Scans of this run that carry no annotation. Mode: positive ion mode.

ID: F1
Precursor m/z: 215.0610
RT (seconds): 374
mass,I %
71.015,92
85.029,23
87.043,25
99.008,47
99.014,16
111.043,100
111.054,48
129.054,40
129.064,17
157.060,15
//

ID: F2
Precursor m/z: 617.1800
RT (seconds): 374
mass,I %
207.063,28
279.088,64
280.094,24
355.080,100
355.093,29
356.090,13
516.158,25
528.144,11
535.711,11
545.192,18
//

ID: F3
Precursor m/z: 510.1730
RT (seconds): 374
mass,I %
114.090,8
149.028,7
188.082,7
207.068,8
232.070,100
233.077,5
261.082,14
261.091,10
272.096,14
301.121,7
//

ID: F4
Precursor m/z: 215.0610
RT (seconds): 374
mass,I %
71.018,46
87.046,36
91.057,18
99.010,85
111.043,100
111.051,21
112.048,23
119.084,31
131.095,26
166.081,19
//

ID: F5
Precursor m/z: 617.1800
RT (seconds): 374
mass,I %
149.030,12
207.060,15
279.077,11
279.090,22
355.081,100
356.095,12
427.105,11
516.156,15
544.945,12
545.180,23
//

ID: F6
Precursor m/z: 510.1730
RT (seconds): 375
mass,I %
188.078,16
188.092,13
193.065,11
207.065,24
217.101,12
232.070,100
261.076,15
261.091,64
272.100,25
301.116,29
//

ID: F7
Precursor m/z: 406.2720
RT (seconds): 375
mass,I %
114.094,26
149.031,44
158.113,19
226.053,43
243.076,100
244.081,20
247.183,34
319.155,32
319.281,48
363.134,22
//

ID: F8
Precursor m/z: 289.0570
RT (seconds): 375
mass,I %
91.054,15
105.037,26
180.145,20
183.053,15
187.127,16
215.081,31
240.072,19
243.074,17
243.088,100
271.084,15
//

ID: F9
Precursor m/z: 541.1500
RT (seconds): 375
mass,I %
207.076,14
278.181,13
291.170,20
335.104,19
367.123,15
368.311,19
413.238,16
421.114,100
422.123,22
498.692,23
//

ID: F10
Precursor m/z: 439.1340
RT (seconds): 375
mass,I %
114.092,9
149.020,13
149.027,12
157.049,16
207.067,10
215.092,27
238.210,16
238.224,9
256.228,100
257.232,17
//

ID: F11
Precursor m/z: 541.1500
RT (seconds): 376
mass,I %
149.024,50
207.067,93
265.105,50
265.116,29
284.163,32
305.065,31
392.332,47
421.108,100
421.129,32
432.800,48
//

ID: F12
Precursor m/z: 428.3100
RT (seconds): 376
mass,I %
142.125,100
149.027,18
205.060,19
206.097,11
207.067,20
242.215,32
251.222,10
313.031,25
314.237,35
346.146,15
//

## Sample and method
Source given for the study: cover crops
Preparation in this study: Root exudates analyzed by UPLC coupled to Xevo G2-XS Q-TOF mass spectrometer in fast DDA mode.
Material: root exudate
Project: CoverCrop RootExudates LCMS/MS DDA
Repository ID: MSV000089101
